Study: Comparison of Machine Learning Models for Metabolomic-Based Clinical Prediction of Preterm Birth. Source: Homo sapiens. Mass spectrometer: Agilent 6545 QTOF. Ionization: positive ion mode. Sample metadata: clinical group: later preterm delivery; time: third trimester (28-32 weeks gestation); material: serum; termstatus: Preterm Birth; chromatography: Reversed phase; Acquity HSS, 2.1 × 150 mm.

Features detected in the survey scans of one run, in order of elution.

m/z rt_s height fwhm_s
283.114 317 1.4e3 6
497.308 317 1.0e3 7
321.130 317 2.0e3 8
386.240 317 1.1e3 5
383.202 318 2.4e3 4
227.089 318 2.2e3 3
353.119 318 1.6e3 3
172.133 318 8.6e2 4
261.109 319 3.5e3 4
429.171 319 1.4e3 6
327.139 319 1.6e3 5
449.233 319 1.3e3 8
237.109 319 3.4e3 5
479.281 320 5.9e3 7
287.125 320 9.9e2 4
186.148 320 1.2e3 4
167.106 321 1.4e3 4
231.023 321 1.1e3 4
245.114 321 4.3e3 4
265.104 322 1.0e3 6
719.443 322 7.1e2 5
347.106 322 8.0e2 3
171.049 323 1.1e3 4
218.211 323 4.3e3 3
447.218 323 1.6e3 3
208.169 323 7.1e2 4
285.131 324 5.3e3 6
111.080 324 3.7e3 9
215.065 324 1.1e3 10
219.098 325 5.2e3 4
223.093 325 2.4e3 8
197.117 325 1.9e3 4
331.171 325 8.4e2 13
194.086 325 7.7e2 12
197.078 326 1.1e3 3
523.307 326 3.6e3 7
619.750 326 1.3e3 3
638.723 326 1.2e3 4
630.740 326 7.4e2 4
163.133 327 4.4e3 4
107.070 327 7.9e2 4
209.114 327 4.4e3 4
247.086 327 1.5e3 3
101.043 327 1.0e3 3
493.259 327 9.7e2 7
279.119 328 1.4e3 9
241.104 329 1.2e3 11
241.203 329 7.9e2 4
386.240 329 7.8e2 3
608.376 329 8.1e2 4
123.080 329 9.6e2 6
191.067 330 2.0e3 4
273.168 330 5.6e3 3
309.166 330 2.1e3 7
255.157 330 1.3e3 5
165.067 330 9.1e2 4
291.179 330 7.1e2 3
227.059 331 1.8e3 3
125.541 331 1.0e3 4
223.130 331 2.2e3 10
491.244 331 1.4e3 3
139.006 331 1.1e3 3
134.546 331 2.1e3 3
233.075 331 1.4e3 3
171.101 331 8.6e2 4
211.093 332 3.7e3 3
567.333 332 2.2e3 6
309.129 332 1.9e3 4
375.198 332 1.3e3 9
277.101 332 8.4e2 5
497.307 332 7.9e2 5
345.187 332 2.1e3 10
215.127 332 1.8e3 5
272.154 333 1.1e3 11
233.137 333 9.8e2 3
329.156 334 1.2e3 11
241.140 334 7.7e2 6
198.148 335 1.2e3 3
160.991 335 4.7e3 3
235.153 335 1.3e3 5
206.114 335 9.3e2 4
241.068 335 4.5e3 3
202.017 335 2.3e3 4
283.151 335 1.9e3 5
208.034 335 1.6e3 3
217.989 335 9.5e2 3
197.115 336 2.0e3 5
267.120 336 1.5e3 14
101.059 336 1.1e3 7
231.169 336 1.1e3 4
331.151 336 2.7e3 3
249.109 337 2.3e3 10
271.114 337 1.8e3 5
109.101 337 1.3e3 7
285.166 337 3.0e3 3
208.130 337 1.4e3 9
611.359 337 1.4e3 6
237.145 337 1.1e3 5
321.129 337 1.1e3 6
535.270 337 1.0e3 3
